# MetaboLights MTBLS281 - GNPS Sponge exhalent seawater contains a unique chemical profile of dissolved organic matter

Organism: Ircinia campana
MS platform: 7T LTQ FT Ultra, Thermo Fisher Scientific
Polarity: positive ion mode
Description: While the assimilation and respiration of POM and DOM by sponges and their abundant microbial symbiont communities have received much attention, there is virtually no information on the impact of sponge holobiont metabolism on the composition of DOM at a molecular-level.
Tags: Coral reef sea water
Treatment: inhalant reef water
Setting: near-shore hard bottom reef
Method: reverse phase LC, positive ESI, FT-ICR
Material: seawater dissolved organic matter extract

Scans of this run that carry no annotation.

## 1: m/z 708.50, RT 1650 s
{"ions": [[325.0611, 2], [332.2647, 2], [376.9630, 2], [394.8312, 2], [525.4719, 2], [554.1090, 3], [565.3951, 2], [607.3256, 9], [617.4870, 2], [649.4074, 3], [662.6841, 3], [663.3133, 100], [664.3058, 7], [672.2382, 2], [690.3438, 8], [691.1901, 4]]}

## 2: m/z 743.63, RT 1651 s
{"ions": [[311.0646, 6], [357.3130, 11], [377.2059, 6], [381.3241, 7], [392.3716, 13], [395.2265, 8], [411.3458, 14], [423.2960, 19], [445.8934, 7], [465.3203, 11], [472.0756, 9], [477.1303, 13], [492.2422, 7], [543.5978, 10], [556.4341, 9], [564.5309, 6], [569.3806, 7], [594.7917, 7], [606.2380, 6], [607.0912, 6], [642.4101, 9], [646.3385, 9], [664.2035, 7], [682.0595, 8], [683.4761, 22], [685.5637, 13], [689.5919, 6], [690.2988, 6], [697.1962, 14], [700.0096, 13], [700.5338, 11], [701.3313, 9], [707.0881, 8], [712.6802, 12], [715.3364, 6], [725.3743, 100]]}

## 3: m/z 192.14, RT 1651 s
{"ions": [[60.0748, 3], [69.9819, 5], [84.9517, 9], [92.8621, 5], [95.0498, 4], [99.9824, 6], [107.1306, 5], [111.9870, 9], [119.0943, 19], [121.9681, 33], [124.1239, 8], [125.0303, 6], [126.1195, 5], [131.9913, 12], [133.1025, 12], [133.8838, 11], [135.0866, 8], [136.0530, 31], [146.0093, 5], [150.0277, 100], [151.0003, 59], [152.1745, 10], [159.0941, 8], [161.0392, 8], [162.2132, 13], [163.1328, 8], [164.0207, 73], [165.1307, 14], [174.0716, 95], [174.9842, 63], [176.0800, 4], [177.0254, 51], [177.9638, 17]]}

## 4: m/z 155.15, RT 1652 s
{"ions": [[72.9100, 100], [97.0222, 2], [109.0645, 3], [112.0095, 2], [113.0590, 5], [126.9502, 7], [132.0770, 4], [132.9453, 3], [137.0455, 10], [138.0238, 7]]}

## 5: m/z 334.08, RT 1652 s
{"ions": [[188.2252, 7], [234.1610, 10], [235.1712, 6], [260.1627, 6], [262.1934, 8], [272.1346, 15], [273.1145, 10], [274.1625, 13], [275.1655, 17], [287.1646, 12], [288.1384, 39], [289.2485, 23], [290.2051, 17], [291.2063, 10], [292.0286, 11], [293.1950, 7], [298.1891, 8], [302.1079, 17], [305.1221, 15], [306.2667, 27], [315.2155, 73], [316.1333, 100], [317.2197, 35]]}

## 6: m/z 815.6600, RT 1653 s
{"ions": [[281.3026, 17], [337.3474, 9], [358.1426, 7], [359.2377, 12], [367.1549, 8], [374.9106, 8], [460.9353, 11], [482.9532, 22], [486.1802, 12], [492.3737, 7], [507.3497, 7], [517.2424, 13], [539.4043, 16], [542.8381, 11], [549.4270, 7], [558.4880, 7], [559.6321, 10], [641.6548, 7], [655.2004, 7], [664.4087, 11], [678.6703, 23], [687.2150, 12], [704.1169, 9], [711.7319, 9], [727.0609, 9], [743.3932, 15], [746.5128, 7], [747.4349, 7], [757.2086, 100], [771.1193, 42], [771.6197, 8], [773.0751, 9], [774.3617, 16], [775.3125, 17], [797.3674, 41], [798.1766, 11]]}

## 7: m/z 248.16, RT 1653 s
{"ions": [[133.8372, 4], [148.0605, 7], [149.1283, 6], [150.9733, 4], [152.0793, 6], [162.0606, 17], [164.1566, 15], [166.1097, 4], [174.0685, 7], [175.0551, 6], [178.1818, 8], [179.0388, 5], [181.8875, 5], [188.1243, 22], [189.1660, 18], [190.1472, 12], [191.1331, 6], [192.0607, 12], [202.1848, 19], [203.0031, 25], [204.1207, 12], [205.1089, 13], [205.9879, 23], [207.1029, 7], [212.1526, 7], [216.2131, 18], [217.1160, 7], [217.9930, 12], [219.1051, 5], [219.9882, 28], [220.9571, 5], [227.0328, 6], [229.1007, 4], [230.0361, 100], [231.0596, 32], [233.1906, 10]]}

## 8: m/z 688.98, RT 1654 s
{"ions": [[217.9803, 13], [320.2080, 20], [321.9496, 22], [335.1972, 15], [359.1802, 15], [361.2444, 13], [363.2844, 40], [383.0031, 15], [399.3138, 17], [410.1488, 17], [435.3360, 23], [469.8787, 13], [472.4135, 14], [497.3882, 16], [499.1512, 15], [527.3925, 28], [558.4881, 16], [585.3784, 19], [599.9297, 14], [602.2601, 19], [609.2927, 34], [612.4020, 14], [615.2874, 38], [628.4611, 22], [629.2317, 16], [629.8289, 18], [630.5046, 44], [643.2082, 69], [644.2128, 28], [645.4265, 17], [646.5475, 13], [660.9765, 13], [669.8634, 43], [670.4966, 87], [671.1807, 100], [671.7487, 57]]}

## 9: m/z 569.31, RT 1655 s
{"ions": [[357.0179, 10], [360.2398, 7], [400.9335, 10], [423.0787, 12], [425.3487, 9], [430.1503, 9], [445.0511, 8], [449.1066, 7], [469.0085, 11], [471.2503, 13], [481.3481, 12], [482.2950, 9], [488.5082, 9], [490.0677, 9], [499.2797, 7], [509.2710, 12], [510.0023, 8], [512.3779, 7], [523.2431, 11], [524.3654, 17], [524.8866, 8], [525.3945, 16], [526.4935, 17], [532.7690, 11], [533.4324, 8], [535.0120, 13], [537.3514, 9], [540.3195, 19], [541.4252, 14], [542.3502, 14], [550.1976, 10], [550.7573, 13], [551.2678, 100], [552.2858, 26], [555.3851, 9], [559.9719, 20]]}

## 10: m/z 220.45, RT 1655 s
{"ions": [[122.1102, 5], [124.1473, 5], [125.1521, 5], [127.0323, 4], [134.9552, 9], [136.0634, 7], [137.0131, 6], [139.0758, 3], [148.0072, 10], [149.0027, 3], [149.9506, 10], [151.0771, 4], [160.0040, 10], [161.0145, 19], [161.9367, 15], [163.1406, 5], [164.0279, 17], [165.0498, 9], [174.0222, 13], [175.0932, 22], [176.1662, 17], [177.0949, 26], [178.0536, 29], [179.1275, 26], [180.1117, 12], [186.1095, 3], [188.1693, 4], [189.0308, 12], [190.1989, 14], [191.0672, 11], [192.1674, 17], [193.0907, 15], [202.1288, 100], [203.0789, 99], [205.1096, 13], [206.2114, 3]]}

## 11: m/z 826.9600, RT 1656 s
{"ions": [[337.3690, 14], [379.3304, 14], [384.2536, 17], [396.1686, 22], [428.3424, 16], [441.0933, 33], [457.4173, 28], [469.2467, 20], [493.1255, 16], [519.4018, 21], [526.1683, 37], [527.9878, 30], [550.1210, 18], [559.9965, 35], [577.1769, 42], [589.1202, 14], [607.3946, 16], [639.7175, 23], [654.4951, 14], [664.5559, 17], [694.2723, 28], [697.3270, 25], [698.6555, 26], [702.2504, 13], [752.9290, 55], [758.5288, 38], [765.6222, 17], [766.6655, 20], [781.6175, 14], [783.1671, 39], [795.6095, 14], [798.6616, 30], [807.5116, 18], [808.1261, 69], [808.7670, 100], [809.5482, 44]]}

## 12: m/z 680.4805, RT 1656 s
{"ions": [[284.0950, 21], [294.3693, 17], [307.3543, 17], [338.1340, 16], [342.2041, 16], [380.1492, 17], [418.8120, 22], [432.4152, 21], [443.0844, 18], [469.0549, 18], [507.1863, 25], [523.2900, 16], [526.3787, 16], [534.5131, 52], [542.2171, 23], [551.3859, 17], [580.3631, 22], [593.2598, 34], [598.2951, 36], [599.4255, 18], [607.1368, 23], [611.4409, 22], [620.2147, 21], [621.0960, 33], [622.3032, 24], [625.4662, 24], [634.0064, 31], [635.3647, 31], [636.4628, 64], [637.3826, 56], [652.4429, 34], [661.1497, 17], [661.6722, 16], [662.1874, 80], [662.8347, 43], [663.4096, 100]]}

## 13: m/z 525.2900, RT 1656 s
{"ions": [[218.1848, 2], [279.1987, 4], [285.2097, 2], [350.2904, 2], [353.1526, 3], [379.3698, 2], [385.4291, 4], [437.3566, 2], [446.2205, 2], [448.1581, 3], [455.1913, 3], [457.0757, 2], [462.2203, 2], [463.3963, 4], [465.2523, 4], [466.3532, 5], [467.3380, 3], [470.2089, 4], [472.4088, 2], [479.1687, 6], [481.2319, 21], [482.4354, 4], [483.2180, 3], [484.1396, 2], [487.2407, 2], [489.2593, 3], [493.1298, 3], [494.2634, 2], [497.2720, 8], [503.6528, 2], [506.5510, 6], [507.2924, 25], [508.2138, 27], [508.9823, 3], [515.4437, 4], [525.2957, 100]]}

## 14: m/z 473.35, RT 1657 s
{"ions": [[242.1290, 3], [274.2795, 2], [277.0532, 3], [282.0580, 2], [286.9352, 3], [289.0131, 4], [299.2814, 3], [305.1592, 3], [327.0583, 3], [329.0173, 2], [333.1389, 3], [345.2433, 3], [347.1881, 3], [385.9626, 4], [387.3457, 3], [388.2092, 2], [392.2667, 3], [397.2953, 5], [412.2789, 4], [413.2845, 87], [414.0871, 3], [415.2386, 4], [427.1826, 10], [428.2813, 5], [429.0963, 15], [429.9750, 8], [431.2961, 100], [437.1671, 10], [439.2295, 2], [443.5397, 5], [444.8043, 5], [446.1335, 9], [454.1710, 3], [455.1039, 48], [456.1839, 19], [456.9804, 4]]}

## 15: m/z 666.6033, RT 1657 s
{"ions": [[219.9750, 7], [321.0912, 11], [331.0399, 8], [332.7445, 14], [355.4012, 6], [373.3213, 8], [469.1866, 11], [496.1808, 8], [505.1873, 13], [506.5095, 10], [508.2907, 9], [515.7000, 11], [518.8524, 10], [521.2756, 17], [547.1821, 8], [553.1645, 10], [554.4375, 19], [579.3085, 9], [580.1654, 10], [586.0640, 6], [591.4767, 9], [594.1576, 7], [595.6247, 13], [609.6107, 13], [610.3480, 93], [616.5000, 17], [622.5703, 21], [624.6589, 20], [625.4253, 29], [631.2577, 7], [634.3995, 7], [638.4637, 16], [639.3256, 8], [648.2414, 100], [649.3901, 24], [660.2151, 19]]}

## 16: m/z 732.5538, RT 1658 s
{"ions": [[304.2560, 12], [344.0003, 19], [350.3269, 22], [373.2370, 12], [417.4786, 17], [420.2966, 48], [425.7552, 14], [429.1718, 16], [437.3075, 15], [470.1561, 17], [494.0494, 26], [496.3422, 32], [510.2393, 18], [518.9747, 15], [523.6467, 21], [577.2387, 17], [598.0849, 14], [625.4149, 12], [632.4088, 22], [646.4511, 14], [650.4857, 18], [664.4498, 51], [668.7592, 18], [670.2828, 13], [673.5751, 17], [674.5282, 16], [684.4658, 18], [686.1579, 17], [688.1750, 28], [694.3110, 28], [696.5407, 20], [697.5317, 32], [704.4913, 28], [705.5901, 12], [714.3111, 100], [714.9028, 32]]}

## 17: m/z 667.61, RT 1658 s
{"ions": [[239.1810, 12], [318.2621, 15], [347.1754, 20], [369.3345, 20], [373.3033, 12], [387.1660, 23], [411.2618, 15], [414.4434, 12], [418.1424, 15], [488.0034, 15], [491.3178, 15], [516.3128, 15], [518.2230, 17], [521.2003, 29], [527.1510, 13], [536.7145, 14], [540.1030, 17], [549.4603, 41], [580.1682, 18], [596.3438, 21], [603.3353, 27], [607.3652, 20], [608.3785, 29], [611.1122, 29], [620.3433, 14], [621.2820, 28], [622.1990, 29], [623.2123, 43], [624.4217, 40], [626.2063, 29], [630.9836, 12], [639.5152, 27], [640.3220, 18], [649.1868, 100], [649.9165, 76], [650.5943, 43]]}

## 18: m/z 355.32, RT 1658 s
{"ions": [[128.9473, 2], [295.1772, 8], [296.1385, 12], [309.3179, 3], [310.1642, 3], [311.1407, 4], [312.2285, 4], [313.1557, 90], [314.2003, 100], [327.1352, 3], [331.0814, 25], [332.0033, 24], [337.0842, 18], [338.1721, 11]]}

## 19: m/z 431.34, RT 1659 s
{"ions": [[253.2977, 2], [260.0550, 2], [266.3268, 2], [303.1571, 2], [319.2969, 3], [321.0459, 2], [342.1848, 2], [344.2348, 3], [356.1989, 2], [356.9262, 3], [359.1987, 3], [360.3857, 5], [362.7351, 8], [369.2088, 3], [371.1975, 3], [372.0303, 7], [385.1411, 5], [386.1914, 2], [387.0662, 12], [388.2541, 5], [389.0678, 4], [390.0230, 3], [399.0009, 3], [401.2200, 3], [403.1676, 7], [404.1299, 8], [413.1736, 100], [414.1953, 19], [416.0787, 2]]}

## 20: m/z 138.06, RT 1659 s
{"ions": [[68.9031, 8], [84.0403, 5], [94.9615, 3], [95.8849, 87], [96.9242, 100], [110.9682, 25], [119.9017, 40], [121.0372, 63], [122.9787, 9]]}

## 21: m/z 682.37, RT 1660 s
{"ions": [[262.0858, 36], [282.3324, 46], [301.1975, 34], [333.1602, 23], [336.3404, 35], [339.4074, 24], [369.1791, 67], [370.0808, 24], [388.1758, 57], [410.3425, 29], [418.0000, 23], [425.4478, 29], [442.1560, 27], [449.1804, 23], [461.3148, 42], [476.4813, 28], [499.1172, 23], [512.1857, 35], [513.2236, 38], [521.0972, 25], [537.4980, 29], [601.1016, 47], [618.4051, 28], [620.4972, 52], [622.2089, 63], [623.1277, 30], [635.2740, 100], [636.6526, 27], [637.1705, 84], [638.2836, 62], [639.4319, 53], [640.2933, 57], [654.2914, 47], [663.6827, 70], [664.2835, 79], [665.2827, 96]]}

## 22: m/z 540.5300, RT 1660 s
{"ions": [[256.1976, 100], [282.1640, 9], [285.1785, 7], [311.3006, 100], [332.9005, 6], [348.1447, 7], [353.0718, 8], [355.0633, 14], [357.9737, 6], [386.1201, 6], [413.2240, 8], [414.0826, 6], [416.1561, 9], [421.2274, 7], [437.2796, 7], [441.2566, 10], [449.3758, 6], [452.5356, 6], [453.2490, 7], [460.3708, 8], [472.0639, 7], [479.3064, 7], [480.3625, 11], [481.1043, 14], [494.1248, 10], [495.3445, 25], [496.1350, 26], [497.3829, 26], [498.1294, 18], [498.9433, 7], [504.2332, 8], [505.2580, 10], [511.2224, 13], [513.2598, 18], [522.2062, 69], [523.1905, 51]]}

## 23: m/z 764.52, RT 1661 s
{"ions": [[274.0621, 26], [341.0151, 39], [372.3147, 48], [377.3645, 27], [389.2857, 28], [390.1328, 34], [399.2420, 81], [405.3314, 32], [410.4180, 45], [415.2438, 81], [416.4363, 28], [430.4184, 42], [434.6535, 31], [443.2529, 38], [444.7415, 38], [449.2032, 28], [457.2448, 35], [466.2782, 27], [493.0972, 35], [494.1981, 30], [577.2475, 32], [604.0770, 60], [616.1412, 32], [626.0811, 37], [644.2234, 28], [663.3690, 51], [664.7379, 72], [666.0204, 36], [688.0745, 29], [700.1566, 30], [704.3458, 50], [720.2033, 56], [722.6985, 32], [729.4795, 80], [746.0524, 100], [746.5600, 49]]}

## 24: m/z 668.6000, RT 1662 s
{"ions": [[226.1404, 20], [273.2540, 15], [321.2172, 14], [345.2196, 24], [402.3890, 13], [419.4462, 22], [424.4284, 13], [432.0028, 16], [440.7380, 14], [470.5059, 15], [474.2191, 16], [509.9964, 15], [517.4271, 14], [533.2579, 13], [539.3685, 18], [540.3026, 18], [541.2446, 25], [568.2883, 19], [593.9570, 27], [606.3040, 17], [607.5203, 29], [608.4078, 16], [610.5182, 20], [611.2881, 32], [613.1025, 22], [624.4524, 57], [625.2814, 20], [627.3391, 19], [630.4142, 13], [632.2996, 16], [633.4672, 40], [639.1982, 18], [641.3273, 32], [642.5546, 14], [650.2780, 100], [651.1467, 98]]}

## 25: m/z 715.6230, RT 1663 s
{"ions": [[314.3053, 11], [325.2166, 11], [356.0156, 19], [377.2112, 13], [387.1906, 14], [404.0853, 13], [409.0724, 13], [413.8999, 9], [448.2300, 10], [482.1387, 11], [501.3073, 18], [505.5773, 14], [507.3605, 16], [515.1728, 10], [519.3929, 12], [549.9978, 16], [554.0548, 9], [561.9557, 13], [570.2745, 18], [576.6229, 13], [587.1161, 10], [595.5167, 61], [614.5770, 10], [618.2183, 11], [627.4910, 12], [647.3436, 10], [653.5642, 12], [655.3806, 25], [656.4848, 25], [657.4561, 31], [671.7195, 17], [672.2684, 11], [679.4424, 20], [680.4621, 9], [697.2357, 100], [697.8605, 9]]}

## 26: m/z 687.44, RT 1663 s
{"ions": [[277.1132, 7], [278.1447, 8], [330.2625, 7], [333.0724, 7], [348.0623, 7], [362.6662, 8], [397.3986, 7], [411.1060, 13], [416.3777, 9], [497.3412, 7], [499.3083, 9], [501.3909, 9], [503.1964, 9], [520.4512, 11], [522.0043, 16], [547.5248, 15], [553.4020, 8], [560.2886, 17], [592.0872, 10], [603.3883, 7], [604.5673, 9], [605.9019, 9], [610.0845, 7], [611.3869, 7], [619.4905, 8], [625.2799, 12], [637.2386, 9], [640.8886, 6], [641.6178, 12], [642.2112, 15], [648.3312, 13], [659.1785, 17], [668.3972, 9], [669.1916, 100], [670.3188, 45], [678.6262, 10]]}

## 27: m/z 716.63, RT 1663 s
{"ions": [[285.8274, 19], [325.8323, 13], [332.9972, 25], [339.0902, 15], [346.4156, 13], [368.0658, 19], [369.1624, 20], [375.3111, 15], [383.1337, 13], [388.0536, 43], [398.1750, 34], [419.0876, 11], [445.4286, 15], [455.1852, 20], [457.1846, 15], [458.4312, 13], [465.4166, 33], [489.0600, 13], [493.2310, 16], [499.7929, 21], [522.9042, 12], [526.2300, 11], [613.5515, 17], [624.1749, 13], [630.6697, 27], [640.1130, 11], [656.6705, 18], [658.6168, 37], [660.9227, 18], [671.3667, 11], [672.2483, 100], [673.3771, 24], [686.3094, 11], [688.1213, 23], [698.2836, 66], [699.2839, 61]]}

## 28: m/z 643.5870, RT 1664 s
{"ions": [[296.3600, 8], [308.2007, 7], [320.3937, 7], [326.9962, 6], [328.1054, 9], [347.0096, 7], [363.1977, 11], [383.0685, 16], [397.1394, 8], [433.0626, 6], [434.7487, 6], [440.1236, 12], [441.1340, 7], [444.9043, 6], [455.1815, 6], [456.1994, 7], [488.0930, 11], [506.2201, 6], [506.9980, 11], [539.5952, 8], [540.2415, 7], [542.3955, 10], [547.6728, 14], [575.1693, 13], [581.4258, 17], [588.0291, 6], [597.1605, 7], [599.2437, 17], [601.3484, 18], [607.1134, 9], [608.0572, 12], [612.3271, 11], [615.4833, 10], [625.1199, 100], [626.1309, 50], [628.2883, 11]]}

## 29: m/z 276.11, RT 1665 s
{"ions": [[124.0330, 4], [148.0693, 7], [162.0049, 5], [168.0134, 4], [174.1921, 8], [177.1860, 7], [186.0087, 4], [188.1616, 5], [190.0804, 8], [192.1376, 5], [202.1387, 5], [203.1689, 7], [204.1281, 11], [205.2108, 6], [206.2175, 7], [214.0074, 7], [215.2478, 4], [216.1617, 14], [216.9808, 12], [218.1324, 9], [229.1358, 5], [230.1467, 19], [231.0787, 9], [232.0611, 20], [233.0724, 9], [234.1224, 13], [240.1024, 6], [244.1037, 4], [245.1413, 5], [246.0929, 9], [247.2297, 4], [248.0615, 16], [257.0850, 16], [258.0807, 100], [259.1005, 24], [261.0811, 12]]}

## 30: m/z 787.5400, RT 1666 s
{"ions": [[288.1224, 5], [365.3626, 2], [391.1456, 4], [399.4008, 2], [414.3250, 8], [419.9685, 3], [424.0601, 2], [438.9856, 3], [497.5659, 5], [509.2412, 7], [527.3281, 5], [531.7616, 2], [571.6376, 2], [607.1133, 3], [608.2389, 13], [622.0883, 3], [625.3484, 3], [641.0183, 3], [647.4283, 2], [656.8692, 2], [659.7335, 4], [664.3851, 100], [669.1618, 4], [675.4885, 6], [685.7586, 3], [707.5247, 8], [711.1505, 5], [718.3937, 4], [729.3896, 3], [741.0123, 6], [743.6235, 10], [745.3112, 5], [750.9481, 4], [751.6011, 3], [768.6619, 6], [769.4586, 16]]}

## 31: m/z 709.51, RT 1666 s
{"ions": [[305.1073, 2], [370.9825, 4], [374.1844, 3], [445.3741, 2], [506.4990, 4], [551.0517, 3], [607.5075, 2], [608.3845, 13], [627.2000, 4], [630.2454, 2], [647.2223, 4], [663.0927, 5], [664.2758, 100], [665.2415, 2], [666.2950, 2], [679.4652, 3], [691.2531, 13], [692.2642, 2], [709.5195, 15]]}

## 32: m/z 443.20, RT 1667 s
{"ions": [[142.9473, 11], [283.1162, 7], [290.8190, 8], [297.1520, 10], [315.0239, 16], [323.2132, 16], [329.2252, 9], [343.1418, 10], [353.1420, 10], [355.0514, 8], [355.9701, 14], [358.1974, 10], [363.1797, 44], [364.3387, 11], [369.2842, 8], [371.9679, 11], [381.2238, 18], [382.0006, 8], [383.2403, 20], [384.2302, 11], [385.2685, 11], [390.0119, 8], [397.2568, 22], [398.1890, 50], [399.1011, 56], [400.0792, 10], [402.3533, 8], [406.3092, 17], [412.2470, 12], [414.2521, 12], [415.2408, 33], [416.4401, 14], [424.2836, 58], [425.1594, 100], [425.8410, 14], [426.3539, 31]]}

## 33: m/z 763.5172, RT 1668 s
{"ions": [[275.0141, 24], [323.2538, 25], [333.1973, 28], [361.4033, 32], [365.0559, 26], [389.2561, 29], [409.2011, 24], [413.3911, 23], [419.3159, 29], [421.1333, 43], [437.8829, 33], [445.4388, 52], [449.0581, 33], [453.9378, 55], [456.1601, 26], [468.9963, 25], [483.3004, 35], [484.4878, 47], [509.4199, 31], [545.9840, 38], [560.0761, 31], [570.3152, 24], [602.9067, 24], [607.8517, 100], [626.5112, 23], [658.9883, 31], [662.1147, 70], [664.4473, 82], [675.3846, 38], [683.1454, 50], [684.4467, 25], [703.7524, 61], [705.8605, 59], [718.2249, 61], [719.5854, 41], [745.4918, 80]]}

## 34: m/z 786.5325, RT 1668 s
{"ions": [[396.0942, 4], [401.9423, 2], [450.4860, 2], [497.1336, 3], [520.2647, 2], [554.1848, 3], [607.0331, 7], [607.5856, 5], [630.2289, 2], [663.2717, 100], [683.8636, 3], [690.6493, 2], [743.4202, 3], [744.3917, 2], [768.6788, 3]]}

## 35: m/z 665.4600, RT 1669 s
{"ions": [[420.0420, 3], [496.1283, 5], [497.2144, 3], [551.2546, 6], [552.3048, 29], [553.1899, 38], [567.4267, 2], [594.4768, 3], [604.9726, 3], [607.4117, 8], [608.2777, 71], [609.2277, 100], [619.0031, 4], [620.4354, 2], [621.0289, 2], [621.5367, 3], [629.2298, 4], [637.3248, 2], [647.2394, 11], [648.4421, 3], [649.2001, 3]]}

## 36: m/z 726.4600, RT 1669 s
{"ions": [[268.2671, 6], [322.0625, 4], [333.0571, 6], [352.4261, 5], [372.0835, 5], [401.9715, 7], [404.2576, 7], [406.3571, 11], [420.0630, 5], [430.9924, 100], [432.1263, 33], [449.3949, 12], [457.2125, 15], [474.1100, 7], [482.2289, 7], [503.1474, 5], [513.6571, 9], [516.3210, 6], [523.0350, 9], [530.3672, 6], [550.9200, 6], [575.3982, 7], [589.9722, 12], [596.4470, 5], [646.9377, 18], [664.3678, 18], [672.4308, 5], [682.3335, 27], [682.9824, 10], [683.9141, 4], [684.5665, 8], [690.2375, 12], [690.7443, 13], [698.1871, 12], [707.4377, 13], [708.3073, 55]]}

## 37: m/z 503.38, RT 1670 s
{"ions": [[192.9473, 10], [206.8876, 17], [283.0226, 7], [289.2064, 5], [292.9444, 6], [329.1848, 9], [335.3074, 5], [343.0199, 5], [357.0978, 13], [358.2931, 9], [363.7068, 6], [366.3883, 6], [390.0185, 5], [394.2623, 6], [398.3896, 9], [405.3421, 6], [414.6833, 6], [416.1219, 12], [416.9237, 6], [430.3705, 8], [431.2477, 8], [441.1850, 9], [443.1811, 13], [444.1469, 10], [444.9684, 17], [457.3443, 13], [458.3999, 27], [459.1646, 25], [459.9980, 15], [461.1557, 9], [467.3200, 8], [475.1211, 8], [476.2114, 15], [485.0423, 100], [486.2039, 57], [487.1603, 59]]}

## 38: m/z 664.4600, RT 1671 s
{"ions": [[495.2573, 2], [496.2736, 4], [551.2546, 18], [552.2081, 42], [607.2701, 41], [608.2536, 100]]}

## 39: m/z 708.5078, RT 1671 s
{"ions": [[607.1516, 12], [607.6763, 2], [663.2707, 100], [690.3812, 7]]}

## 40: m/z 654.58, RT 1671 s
{"ions": [[201.1159, 6], [204.9354, 4], [257.1342, 3], [308.1444, 4], [319.1803, 10], [324.3294, 3], [336.3444, 4], [348.3519, 4], [361.2783, 3], [370.9463, 6], [383.1252, 16], [400.0214, 3], [419.2241, 3], [433.2614, 4], [435.3523, 4], [451.0707, 4], [466.3303, 4], [477.5020, 4], [481.1455, 8], [508.0753, 3], [525.4767, 4], [527.3858, 4], [573.0287, 3], [592.2250, 5], [593.2050, 8], [608.4339, 7], [609.2226, 10], [611.2516, 3], [612.5911, 3], [622.5149, 9], [626.4673, 5], [636.1348, 30], [636.6873, 7], [637.3784, 13], [639.6130, 4], [654.5840, 100]]}
